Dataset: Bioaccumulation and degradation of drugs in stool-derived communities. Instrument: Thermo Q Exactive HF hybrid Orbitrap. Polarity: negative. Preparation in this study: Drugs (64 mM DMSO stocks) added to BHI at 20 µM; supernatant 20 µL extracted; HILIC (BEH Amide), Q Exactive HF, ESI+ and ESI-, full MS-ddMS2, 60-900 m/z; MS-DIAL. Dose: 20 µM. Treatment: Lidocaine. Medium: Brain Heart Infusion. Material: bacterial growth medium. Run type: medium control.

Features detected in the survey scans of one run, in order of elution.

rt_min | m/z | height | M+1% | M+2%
2.70 | 315.168 | 1.2e6 | - | -
2.70 | 435.189 | 1.1e6 | 34 | -
2.70 | 226.039 | 1.1e6 | - | -
2.70 | 267.099 | 8.7e5 | - | -
2.70 | 72.008 | 7.4e5 | - | -
2.70 | 210.992 | 3.3e5 | - | -
2.70 | 292.140 | 3.2e5 | - | -
2.70 | 232.932 | 3.2e5 | - | -
2.70 | 206.067 | 3.1e5 | - | -
2.70 | 389.204 | 3.0e5 | - | -
2.70 | 342.120 | 1.9e5 | - | -
2.70 | 233.155 | 1.7e5 | - | -
2.70 | 180.066 | 1.6e5 | - | -
2.70 | 358.173 | 1.4e5 | - | -
2.71 | 309.109 | 1.4e6 | - | -
2.71 | 170.990 | 1.3e6 | - | -
2.71 | 87.008 | 1.1e6 | - | -
2.71 | 753.380 | 1.0e6 | 28 | -
2.71 | 171.077 | 1.0e6 | - | -
2.71 | 298.114 | 8.9e5 | - | -
2.71 | 259.091 | 7.5e5 | - | -
2.71 | 379.173 | 7.1e5 | - | -
2.71 | 476.153 | 6.7e5 | 15 | -
2.71 | 331.162 | 6.3e5 | - | -
2.71 | 186.038 | 5.8e5 | - | -
2.71 | 317.136 | 4.8e5 | - | -
2.71 | 313.152 | 3.5e5 | - | -
2.71 | 61.279 | 3.4e5 | - | -
2.71 | 61.278 | 3.2e5 | - | -
2.71 | 663.301 | 3.2e5 | - | -
2.71 | 275.125 | 2.9e5 | - | -
2.71 | 119.047 | 2.8e5 | - | -
2.71 | 276.102 | 2.8e5 | - | -
2.71 | 396.054 | 2.7e5 | - | -
2.71 | 258.979 | 2.7e5 | - | -
2.71 | 201.099 | 2.6e5 | - | -
2.71 | 361.182 | 2.5e5 | - | -
2.71 | 458.226 | 2.3e5 | - | -
2.71 | 542.163 | 2.1e5 | - | -
2.71 | 644.327 | 2.0e5 | - | -
2.71 | 204.088 | 1.8e5 | - | -
2.71 | 513.268 | 1.7e5 | - | -
2.71 | 302.562 | 1.6e5 | - | -
2.71 | 300.084 | 1.6e5 | - | -
2.71 | 292.093 | 1.6e5 | - | -
2.71 | 271.057 | 1.5e5 | - | -
2.72 | 256.130 | 1.1e6 | - | -
2.72 | 628.311 | 9.7e5 | 45 | -
2.72 | 182.057 | 7.1e5 | - | -
2.72 | 294.110 | 2.7e5 | - | -
2.72 | 459.210 | 2.5e5 | - | -
2.72 | 146.938 | 2.0e5 | - | -
2.72 | 112.040 | 1.6e5 | - | -
2.72 | 613.267 | 1.4e6 | 35 | -
2.72 | 369.043 | 1.3e6 | - | -
2.72 | 295.094 | 1.1e6 | - | -
2.72 | 173.926 | 3.5e5 | - | -
2.72 | 115.087 | 2.1e5 | - | -
2.72 | 470.189 | 2.0e5 | - | -
2.72 | 415.147 | 1.8e5 | - | -
2.72 | 217.083 | 1.6e5 | - | -
2.72 | 402.200 | 1.3e5 | - | -
2.73 | 811.422 | 1.0e6 | 39 | -
2.73 | 288.120 | 6.7e5 | - | -
2.73 | 163.024 | 6.2e5 | - | -
2.73 | 385.137 | 5.5e5 | - | -
2.73 | 347.166 | 5.2e5 | - | -
2.73 | 607.215 | 4.6e5 | 25 | -
2.73 | 366.131 | 4.5e5 | - | -
2.73 | 303.139 | 4.3e5 | - | -
2.73 | 456.210 | 4.1e5 | - | -
2.73 | 569.294 | 4.0e5 | - | -
2.73 | 263.107 | 3.1e5 | - | -
2.73 | 866.392 | 3.1e5 | - | -
2.73 | 380.146 | 2.7e5 | - | -
2.73 | 383.168 | 2.5e5 | - | -
2.73 | 357.178 | 2.3e5 | - | -
2.73 | 499.253 | 2.3e5 | - | -
2.73 | 494.200 | 1.9e5 | - | -
2.73 | 420.199 | 1.9e5 | - | -
2.73 | 557.222 | 1.5e5 | - | -
2.74 | 489.203 | 1.1e6 | 17 | -
2.74 | 422.178 | 6.8e5 | - | -
2.74 | 188.056 | 3.8e5 | - | -
2.74 | 660.312 | 3.2e5 | - | -
2.74 | 448.241 | 2.9e5 | - | -
2.74 | 330.095 | 2.9e5 | - | -
2.74 | 321.050 | 2.3e5 | - | -
2.74 | 470.226 | 1.8e5 | - | -
2.74 | 295.006 | 1.7e5 | - | -
2.74 | 355.163 | 1.5e5 | - | -
2.74 | 530.247 | 1.5e5 | - | -
2.74 | 273.055 | 1.3e5 | - | -
2.74 | 543.279 | 1.4e6 | 21 | -
2.74 | 371.121 | 5.2e5 | - | -
2.74 | 241.131 | 4.6e5 | - | -
2.74 | 478.191 | 3.7e5 | - | -
2.74 | 160.061 | 3.2e5 | - | -
2.74 | 476.216 | 3.2e5 | - | -
2.74 | 514.252 | 2.6e5 | - | -
2.74 | 296.102 | 2.5e5 | - | -
2.74 | 352.064 | 2.5e5 | - | -
2.74 | 410.106 | 2.3e5 | - | -
2.74 | 314.136 | 2.1e5 | - | -
2.74 | 323.121 | 1.8e5 | - | -
2.74 | 360.051 | 1.5e5 | - | -
2.74 | 91.049 | 1.4e5 | - | -
2.75 | 413.070 | 1.1e6 | 15 | -
2.75 | 308.125 | 8.2e5 | - | -
2.75 | 317.098 | 6.2e5 | - | -
2.75 | 374.119 | 4.8e5 | - | -
2.75 | 216.099 | 3.2e5 | - | -
2.75 | 361.173 | 2.5e5 | - | -
2.75 | 566.752 | 2.4e5 | 63 | -
2.75 | 386.059 | 2.2e5 | - | -
2.75 | 541.263 | 2.2e5 | - | -
2.75 | 197.012 | 2.0e5 | - | -
2.75 | 460.169 | 1.5e5 | - | -
2.75 | 422.070 | 1.4e5 | - | -
2.76 | 210.088 | 1.5e6 | - | -
2.76 | 209.066 | 1.1e6 | - | -
2.76 | 341.109 | 6.2e5 | - | -
2.76 | 560.258 | 5.5e5 | - | -
2.76 | 357.251 | 5.0e5 | 21 | -
2.76 | 359.194 | 3.9e5 | - | -
2.76 | 324.120 | 3.1e5 | - | -
2.76 | 261.099 | 2.9e5 | - | -
2.76 | 657.323 | 2.9e5 | - | -
2.76 | 343.235 | 2.3e5 | - | -
2.76 | 455.102 | 2.2e5 | - | -
2.76 | 351.141 | 2.1e5 | - | -
2.76 | 213.088 | 2.0e5 | - | -
2.76 | 377.086 | 1.8e5 | - | -
2.76 | 252.018 | 1.7e5 | - | -
2.76 | 305.018 | 1.6e5 | - | -
2.76 | 555.351 | 1.5e5 | - | -
2.76 | 445.158 | 1.3e5 | - | -
2.77 | 685.319 | 9.6e5 | 73 | -
2.77 | 746.357 | 6.6e5 | 42 | -
2.77 | 506.274 | 3.6e5 | - | -
2.77 | 444.210 | 3.5e5 | - | -
2.77 | 420.235 | 2.4e5 | - | -
2.77 | 355.235 | 1.9e5 | - | -
2.77 | 325.017 | 1.8e5 | - | -
2.77 | 488.237 | 1.6e5 | - | -
2.77 | 476.236 | 1.5e5 | - | -
2.77 | 210.991 | 1.5e6 | - | -
2.77 | 284.137 | 1.2e6 | - | -
2.77 | 166.034 | 6.3e5 | - | -
2.77 | 251.079 | 5.0e5 | - | -
2.77 | 270.121 | 5.0e5 | - | -
2.77 | 430.194 | 4.2e5 | - | -
2.77 | 224.077 | 2.8e5 | - | -
2.77 | 716.349 | 2.3e5 | - | -
2.77 | 366.215 | 2.2e5 | - | -
2.77 | 452.179 | 1.9e5 | - | -
2.77 | 583.201 | 1.8e5 | - | -
2.77 | 307.115 | 1.8e5 | - | -
2.77 | 645.311 | 1.8e5 | - | -
2.77 | 473.153 | 1.6e5 | - | -
2.78 | 224.023 | 8.7e5 | - | -
2.78 | 338.184 | 4.7e5 | - | -
2.78 | 407.168 | 4.1e5 | - | -
2.78 | 691.236 | 2.9e5 | 45 | -
2.78 | 500.237 | 2.8e5 | - | -
2.78 | 385.257 | 2.7e5 | - | -
2.78 | 168.981 | 2.0e5 | - | -
2.78 | 343.162 | 1.8e5 | - | -
2.78 | 421.246 | 1.7e5 | - | -
2.78 | 459.173 | 1.3e5 | - | -
2.79 | 229.083 | 1.1e6 | 12 | -
2.79 | 387.189 | 8.4e5 | - | -
2.79 | 428.215 | 5.1e5 | - | -
2.79 | 572.116 | 5.0e5 | 26 | -
2.79 | 320.173 | 4.9e5 | - | -
2.79 | 339.087 | 1.7e5 | - | -
2.79 | 294.110 | 1.4e5 | - | -
2.80 | 517.214 | 1.1e6 | - | -
2.80 | 504.148 | 1.0e6 | 30 | -
2.80 | 188.104 | 5.9e5 | - | -
2.80 | 263.071 | 4.4e5 | - | -
2.80 | 513.232 | 4.3e5 | - | -
2.80 | 353.183 | 3.2e5 | - | -
2.80 | 315.168 | 3.1e5 | - | -
2.80 | 474.221 | 2.2e5 | - | -
2.80 | 185.006 | 1.9e5 | - | -
2.80 | 444.174 | 1.8e5 | - | -
2.80 | 101.071 | 1.8e5 | - | -
2.80 | 571.274 | 1.7e5 | - | -
2.80 | 74.024 | 1.4e6 | - | -
2.80 | 499.253 | 1.4e6 | 22 | -
2.80 | 373.173 | 1.3e6 | - | -
2.80 | 253.131 | 1.1e6 | - | -
2.80 | 290.136 | 1.1e6 | - | -
2.80 | 72.008 | 7.3e5 | - | -
2.80 | 431.178 | 6.0e5 | 27 | -
2.80 | 447.210 | 4.0e5 | - | -
2.80 | 287.136 | 3.5e5 | - | -
2.80 | 105.031 | 3.1e5 | - | -
2.80 | 369.044 | 3.0e5 | - | -
2.80 | 406.183 | 3.0e5 | - | -
2.80 | 549.088 | 2.8e5 | - | -
2.80 | 331.178 | 2.5e5 | - | -
2.80 | 335.146 | 2.5e5 | - | -
2.80 | 200.056 | 2.4e5 | - | -
2.80 | 172.022 | 2.2e5 | - | -
2.80 | 364.119 | 1.9e5 | - | -
2.80 | 381.153 | 1.7e5 | - | -
2.80 | 435.236 | 1.7e5 | - | -
2.80 | 303.120 | 1.3e5 | - | -
2.81 | 292.167 | 1.3e6 | 20 | -
2.81 | 403.149 | 1.1e6 | - | -
2.81 | 392.114 | 1.1e6 | - | -
2.81 | 546.735 | 6.9e5 | - | -
2.81 | 586.284 | 6.5e5 | - | -
2.81 | 429.199 | 6.4e5 | - | -
2.81 | 238.987 | 5.7e5 | - | -
2.81 | 604.247 | 5.1e5 | - | -
2.81 | 180.981 | 4.9e5 | - | -
2.81 | 180.077 | 3.9e5 | - | -
2.81 | 295.094 | 3.8e5 | - | -
2.81 | 445.194 | 3.0e5 | - | -
2.81 | 261.073 | 2.5e5 | - | -
2.82 | 190.967 | 9.0e5 | - | -
2.82 | 246.109 | 7.0e5 | - | -
2.82 | 389.168 | 6.5e5 | - | -
2.82 | 297.086 | 6.4e5 | - | -
2.82 | 399.054 | 4.9e5 | - | -
2.82 | 502.216 | 4.1e5 | - | -
2.82 | 191.035 | 3.5e5 | - | -
2.82 | 190.280 | 3.5e5 | - | -
2.82 | 191.763 | 3.2e5 | - | -
2.82 | 211.001 | 2.7e5 | - | -
2.82 | 658.306 | 2.4e5 | - | -
2.82 | 142.050 | 2.3e5 | - | -
2.82 | 194.027 | 2.0e5 | - | -
2.82 | 262.093 | 1.7e5 | - | -
2.82 | 412.257 | 1.6e5 | - | -
2.82 | 546.242 | 1.5e5 | - | -
2.82 | 280.104 | 1.3e6 | - | -
2.82 | 147.042 | 1.2e6 | - | -
2.82 | 138.984 | 1.2e6 | - | -
2.82 | 220.082 | 1.1e6 | - | -
2.82 | 183.970 | 9.4e5 | - | -
2.82 | 195.992 | 9.2e5 | - | -
2.82 | 293.099 | 7.7e5 | - | -
2.82 | 315.081 | 6.4e5 | - | -
2.82 | 193.035 | 6.3e5 | - | -
2.82 | 201.981 | 6.3e5 | - | -
2.82 | 88.987 | 6.2e5 | - | -
2.82 | 279.018 | 6.0e5 | - | -
2.82 | 629.309 | 6.0e5 | 33 | -
2.82 | 145.550 | 5.9e5 | - | -
2.82 | 146.542 | 5.3e5 | - | -
2.82 | 331.163 | 5.2e5 | - | -
2.82 | 405.071 | 4.8e5 | - | -
2.82 | 383.114 | 4.6e5 | - | -
2.82 | 393.994 | 4.4e5 | - | -
2.82 | 182.996 | 4.4e5 | - | -
2.82 | 95.024 | 4.0e5 | - | -
2.82 | 132.042 | 3.7e5 | - | -
2.82 | 345.050 | 3.3e5 | - | -
2.82 | 419.131 | 2.9e5 | - | -
2.82 | 132.923 | 2.6e5 | - | -
2.82 | 262.057 | 2.6e5 | - | -
2.82 | 268.050 | 2.2e5 | - | -
2.82 | 368.194 | 1.7e5 | - | -
2.82 | 426.273 | 1.6e5 | - | -
2.83 | 239.077 | 1.5e6 | - | -
2.83 | 417.163 | 1.1e6 | - | -
2.83 | 374.168 | 8.9e5 | - | -
2.83 | 191.011 | 7.4e5 | - | -
2.83 | 253.014 | 5.3e5 | - | -
2.83 | 345.142 | 4.4e5 | - | -
2.83 | 121.029 | 4.0e5 | - | -
2.83 | 365.157 | 3.8e5 | - | -
2.83 | 443.080 | 3.3e5 | - | -
2.83 | 387.236 | 3.2e5 | - | -
2.83 | 278.125 | 3.1e5 | - | -
2.83 | 248.077 | 2.7e5 | - | -
2.83 | 382.173 | 2.4e5 | - | -
2.83 | 260.039 | 2.2e5 | - | -
2.83 | 94.994 | 1.8e5 | - | -
2.83 | 286.974 | 1.7e5 | - | -
2.84 | 174.088 | 1.3e6 | - | -
2.84 | 602.196 | 5.7e5 | - | -
2.84 | 337.125 | 3.6e5 | - | -
2.84 | 676.308 | 3.0e5 | - | -
2.84 | 289.068 | 3.0e5 | - | -
2.84 | 299.136 | 1.8e5 | - | -
2.84 | 456.211 | 9.2e5 | - | -
2.84 | 393.152 | 8.8e5 | - | -
2.84 | 343.210 | 8.6e5 | - | -
2.84 | 202.083 | 7.7e5 | - | -
2.84 | 131.082 | 5.9e5 | - | -
2.84 | 329.220 | 4.1e5 | - | -
2.84 | 711.407 | 1.9e5 | - | -
2.84 | 357.226 | 1.9e5 | - | -
2.85 | 523.325 | 1.2e6 | 24 | -
2.85 | 318.131 | 1.2e6 | 16 | -
2.85 | 171.006 | 7.1e5 | - | -
2.85 | 276.120 | 5.1e5 | - | -
2.85 | 324.168 | 4.0e5 | - | -
2.85 | 423.152 | 2.9e5 | - | -
2.85 | 190.035 | 2.6e5 | - | -
2.85 | 191.003 | 2.5e5 | - | -
2.85 | 313.152 | 1.8e5 | - | -
2.85 | 518.211 | 1.6e5 | - | -
2.85 | 291.120 | 1.6e5 | - | -
2.86 | 315.204 | 7.5e5 | - | -
2.86 | 293.049 | 4.8e5 | - | -
2.86 | 513.123 | 4.4e5 | - | -
2.86 | 235.076 | 4.0e5 | - | -
2.86 | 343.235 | 2.3e5 | - | -
2.86 | 215.032 | 2.2e5 | - | -
2.86 | 415.184 | 1.6e5 | - | -
2.86 | 210.991 | 1.3e6 | - | -
2.86 | 545.184 | 1.0e6 | 21 | -
2.86 | 511.097 | 5.2e5 | - | -
2.86 | 559.199 | 4.7e5 | - | -
2.86 | 415.231 | 4.3e5 | 20 | -
2.86 | 385.173 | 4.3e5 | - | -
2.86 | 701.274 | 4.1e5 | - | -
2.86 | 473.163 | 3.6e5 | - | -
2.86 | 601.212 | 3.5e5 | - | -
2.86 | 499.180 | 2.5e5 | - | -
2.86 | 537.168 | 2.3e5 | - | -
2.86 | 674.264 | 1.8e5 | - | -
2.86 | 367.136 | 1.5e5 | - | -
2.87 | 341.109 | 1.4e6 | 12 | -
2.87 | 589.210 | 1.2e6 | 25 | -
2.87 | 377.086 | 1.1e6 | - | -
2.87 | 547.226 | 1.0e6 | 42 | -
2.87 | 431.104 | 9.5e5 | 19 | -
2.87 | 228.064 | 8.2e5 | - | -
2.87 | 729.232 | 6.8e5 | - | -
2.87 | 250.093 | 6.1e5 | - | -
2.87 | 459.045 | 4.9e5 | 26 | -
2.87 | 373.192 | 4.7e5 | - | -
2.87 | 598.285 | 4.5e5 | - | -
2.87 | 379.082 | 3.4e5 | - | -
2.87 | 401.168 | 3.4e5 | - | -
2.87 | 122.072 | 2.7e5 | - | -
2.87 | 166.062 | 2.6e5 | - | -
2.87 | 600.299 | 2.6e5 | - | -
2.87 | 168.042 | 2.5e5 | - | -
2.87 | 373.221 | 2.4e5 | - | -
2.87 | 533.136 | 2.4e5 | - | -
2.87 | 358.174 | 2.3e5 | - | -
2.87 | 475.131 | 2.2e5 | - | -
2.87 | 592.210 | 2.1e5 | - | -
2.87 | 504.232 | 1.8e5 | - | -
2.87 | 159.077 | 1.3e5 | - | -
2.88 | 403.184 | 1.4e6 | 20 | -
2.88 | 558.216 | 1.1e6 | - | -
2.88 | 354.178 | 7.5e5 | - | -
2.88 | 722.302 | 7.0e5 | 38 | -
2.88 | 518.173 | 4.5e5 | - | -
2.88 | 414.200 | 4.3e5 | - | -
2.88 | 167.997 | 3.5e5 | - | -
2.88 | 276.139 | 2.7e5 | - | -
2.88 | 396.189 | 2.6e5 | - | -
2.88 | 311.038 | 2.5e5 | - | -
2.88 | 557.258 | 2.0e5 | - | -
2.88 | 304.145 | 1.9e5 | - | -
2.89 | 547.200 | 1.1e6 | - | -
2.89 | 433.194 | 1.0e6 | - | -
2.89 | 323.029 | 9.2e5 | - | -
2.89 | 304.115 | 6.8e5 | - | -
2.89 | 419.179 | 4.6e5 | - | -
2.89 | 329.147 | 4.1e5 | - | -
2.89 | 559.238 | 3.2e5 | - | -
2.89 | 587.269 | 3.0e5 | - | -
2.89 | 348.142 | 2.8e5 | - | -
2.89 | 487.216 | 2.2e5 | - | -
2.89 | 375.152 | 2.1e5 | - | -
2.89 | 447.173 | 2.1e5 | - | -
2.89 | 422.178 | 1.8e5 | - | -
2.89 | 395.131 | 1.7e5 | - | -
2.89 | 453.210 | 1.6e5 | - | -
2.89 | 515.266 | 1.4e5 | - | -
2.89 | 229.083 | 1.3e5 | - | -
2.89 | 246.109 | 8.6e5 | - | -
2.89 | 253.131 | 8.1e5 | - | -
2.89 | 178.072 | 5.7e5 | - | -
2.89 | 473.090 | 5.6e5 | - | -
2.89 | 460.205 | 5.1e5 | 18 | -
2.89 | 544.226 | 4.8e5 | 25 | -
2.89 | 343.163 | 3.9e5 | - | -
2.89 | 206.067 | 3.3e5 | - | -
2.89 | 218.067 | 2.7e5 | - | -
2.89 | 543.690 | 2.7e5 | 53 | -
2.89 | 547.289 | 2.3e5 | - | -
2.89 | 420.236 | 2.3e5 | - | -
2.90 | 115.003 | 1.1e6 | - | -
2.90 | 161.056 | 8.4e5 | - | -
2.90 | 114.019 | 6.1e5 | - | -
2.90 | 185.056 | 3.7e5 | - | -
2.90 | 677.339 | 3.7e5 | - | -
2.90 | 236.023 | 3.2e5 | - | -
